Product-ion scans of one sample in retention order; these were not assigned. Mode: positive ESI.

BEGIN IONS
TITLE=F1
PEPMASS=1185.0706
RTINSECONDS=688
575.504 2
577.518 2
601.517 28
603.534 42
605.549 24
629.550 6
631.563 4
867.774 2
883.770 10
885.787 26
887.806 2
911.801 6
1168.042 5
1185.070 100
END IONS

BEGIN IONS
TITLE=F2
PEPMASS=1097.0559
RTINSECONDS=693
264.268 4
558.559 3
586.594 3
728.689 4
756.724 10
784.753 4
812.784 11
814.799 35
816.809 8
840.813 38
842.827 18
868.847 17
870.854 3
1097.048 100
END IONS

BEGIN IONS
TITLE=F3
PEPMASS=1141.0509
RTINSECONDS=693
575.501 12
577.517 11
601.517 30
603.533 12
840.812 13
841.802 48
843.835 22
866.826 9
867.833 33
869.848 23
883.773 12
895.862 7
1124.067 64
1141.040 100
END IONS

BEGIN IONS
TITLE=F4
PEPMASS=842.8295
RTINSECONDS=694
236.237 4
263.251 2
264.268 12
521.450 2
545.455 4
547.473 2
560.566 1
571.457 2
586.591 12
597.483 3
599.511 2
614.618 3
825.697 3
842.826 100
END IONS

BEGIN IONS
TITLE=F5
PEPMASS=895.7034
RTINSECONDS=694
262.254 27
263.258 18
264.267 14
566.556 31
594.585 18
598.490 14
608.562 12
612.596 27
613.614 48
621.615 52
622.621 100
649.653 16
650.649 21
878.727 21
END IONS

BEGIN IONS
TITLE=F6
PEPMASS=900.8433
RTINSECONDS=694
263.237 3
265.253 3
339.290 3
575.505 3
577.519 3
599.503 9
600.507 3
601.517 100
602.525 3
603.532 69
605.550 3
627.534 5
865.763 3
883.774 25
END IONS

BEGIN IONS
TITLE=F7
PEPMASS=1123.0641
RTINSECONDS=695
262.252 6
264.269 6
584.580 4
586.590 9
612.606 7
754.704 10
782.740 23
838.794 9
840.814 72
842.828 45
866.827 54
868.846 41
894.858 17
1123.061 100
END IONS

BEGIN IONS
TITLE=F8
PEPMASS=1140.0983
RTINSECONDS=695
262.253 3
264.268 5
586.589 7
612.602 5
754.707 11
782.734 16
838.798 8
840.810 52
842.832 43
856.830 3
866.830 56
868.851 34
894.861 15
1123.061 100
END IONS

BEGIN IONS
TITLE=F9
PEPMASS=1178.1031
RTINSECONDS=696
262.253 19
612.605 14
613.609 16
806.739 22
856.843 22
878.822 24
880.844 52
893.846 49
894.848 47
895.861 100
896.875 43
897.868 57
921.775 24
1161.086 58
END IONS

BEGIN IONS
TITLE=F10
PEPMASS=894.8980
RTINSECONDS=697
262.253 27
264.267 16
537.522 14
551.503 7
565.555 14
593.582 13
597.486 9
599.503 7
612.607 35
614.619 16
621.615 100
649.651 33
877.736 8
877.859 12
END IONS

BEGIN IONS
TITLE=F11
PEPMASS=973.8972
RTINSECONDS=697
88.114 8
603.532 8
604.536 11
672.640 4
673.649 46
674.652 100
675.661 3
676.664 9
699.668 4
700.667 9
702.683 5
956.903 20
END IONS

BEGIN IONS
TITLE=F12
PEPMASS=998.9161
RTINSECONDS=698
88.114 4
116.143 5
577.517 3
601.515 4
603.533 7
629.561 3
671.616 2
671.637 3
673.647 5
699.662 67
701.681 18
727.664 2
981.915 18
998.925 100
END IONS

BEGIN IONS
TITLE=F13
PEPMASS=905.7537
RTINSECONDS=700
577.518 6
578.518 11
603.533 34
604.537 65
605.547 60
606.551 100
607.559 4
608.565 4
631.564 5
632.568 12
888.802 6
END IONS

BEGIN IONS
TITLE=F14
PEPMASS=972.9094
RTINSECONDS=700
88.114 12
116.144 2
575.500 2
601.517 4
603.534 9
645.612 2
647.631 2
671.636 4
673.649 67
675.664 27
699.667 9
701.675 5
955.903 12
972.904 100
END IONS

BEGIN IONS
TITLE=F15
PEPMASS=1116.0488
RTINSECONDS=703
116.144 3
786.766 2
814.797 5
816.815 14
842.831 29
844.845 5
870.859 6
1099.071 100
1116.051 19
END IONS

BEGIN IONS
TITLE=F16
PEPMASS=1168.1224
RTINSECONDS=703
604.530 2
612.608 3
784.749 3
866.831 7
867.780 3
868.844 55
870.860 13
886.856 3
894.863 23
896.880 5
1151.098 100
END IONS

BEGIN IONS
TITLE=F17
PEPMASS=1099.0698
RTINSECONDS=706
264.267 2
586.586 2
606.621 2
758.712 1
758.737 4
786.773 3
814.805 9
816.812 14
842.829 36
844.846 6
860.827 2
870.864 9
898.898 2
1099.056 100
END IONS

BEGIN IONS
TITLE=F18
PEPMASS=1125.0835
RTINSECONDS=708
262.254 3
264.268 5
586.590 6
612.607 3
614.620 3
756.722 7
784.749 9
840.814 16
842.829 51
844.843 11
868.845 69
870.862 16
896.878 8
1125.080 100
END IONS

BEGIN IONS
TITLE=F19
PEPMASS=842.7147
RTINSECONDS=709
236.238 14
264.267 29
364.357 2
521.452 4
543.439 4
545.454 18
547.468 13
571.476 6
586.594 27
597.485 12
599.504 10
614.625 10
825.702 9
842.721 100
END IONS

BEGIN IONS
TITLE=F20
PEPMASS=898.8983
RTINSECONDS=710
263.236 3
339.290 2
575.502 3
577.516 8
599.501 80
600.506 2
601.516 100
603.534 15
625.515 6
863.744 4
881.756 38
END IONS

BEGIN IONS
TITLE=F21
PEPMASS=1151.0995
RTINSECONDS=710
262.252 5
264.267 5
586.591 5
612.606 9
614.623 5
782.733 12
810.769 7
866.833 18
868.846 94
870.861 29
894.859 50
896.874 16
1151.097 100
END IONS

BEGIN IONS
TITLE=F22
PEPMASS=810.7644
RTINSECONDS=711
262.256 6
264.266 13
265.275 3
509.459 4
523.467 3
528.508 10
528.523 2
537.484 21
537.523 5
551.496 9
552.497 2
565.519 5
565.532 2
810.759 100
END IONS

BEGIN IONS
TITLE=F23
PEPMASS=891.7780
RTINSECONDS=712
577.522 8
578.525 12
589.515 6
590.522 13
591.531 54
592.537 100
593.539 4
594.545 7
603.532 22
604.534 57
606.557 5
617.551 9
618.553 15
874.768 4
END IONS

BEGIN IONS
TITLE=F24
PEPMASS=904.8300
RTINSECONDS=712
575.501 2
577.516 12
602.521 4
603.531 65
604.536 27
605.544 94
606.552 4
607.558 7
631.562 14
887.797 6
904.824 100
END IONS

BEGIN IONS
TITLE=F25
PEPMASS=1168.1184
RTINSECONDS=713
264.267 5
586.592 3
612.606 5
614.619 5
782.734 24
810.766 8
866.828 19
868.843 85
870.859 37
883.851 3
894.862 50
896.877 15
1151.095 100
1168.128 17
END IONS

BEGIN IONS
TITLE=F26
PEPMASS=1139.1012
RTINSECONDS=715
264.268 5
600.603 9
620.629 4
770.733 2
784.748 9
798.778 2
854.828 21
856.840 73
858.863 13
868.846 4
882.855 68
884.877 14
910.897 2
1139.100 100
END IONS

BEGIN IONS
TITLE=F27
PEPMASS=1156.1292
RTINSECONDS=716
264.267 4
600.603 6
602.520 4
784.744 5
784.769 5
854.827 18
856.747 4
856.843 58
858.849 6
882.764 4
882.861 47
884.876 7
1139.100 100
1156.124 28
END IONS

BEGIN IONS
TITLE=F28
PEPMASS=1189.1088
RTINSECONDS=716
577.515 8
603.532 14
605.548 23
607.564 7
631.564 5
633.576 18
635.593 2
661.611 2
859.771 2
887.803 6
889.823 4
915.834 9
1172.075 5
1189.101 100
END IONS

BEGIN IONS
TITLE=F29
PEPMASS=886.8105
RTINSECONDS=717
573.484 7
575.507 5
587.502 72
589.519 100
591.537 7
599.506 29
601.518 86
602.519 5
603.530 17
604.534 5
613.512 5
615.539 6
629.552 8
869.757 39
END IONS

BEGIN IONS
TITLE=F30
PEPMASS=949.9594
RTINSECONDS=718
88.113 15
563.541 6
564.542 10
577.516 10
578.521 14
591.568 7
592.573 11
648.636 10
649.647 46
650.650 100
675.661 33
676.666 83
678.680 11
932.907 22
END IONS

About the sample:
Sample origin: Homo sapiens
This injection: time: 7 days; material: white adipose tissue; dose: 1 uM; method: positive ion mode
Data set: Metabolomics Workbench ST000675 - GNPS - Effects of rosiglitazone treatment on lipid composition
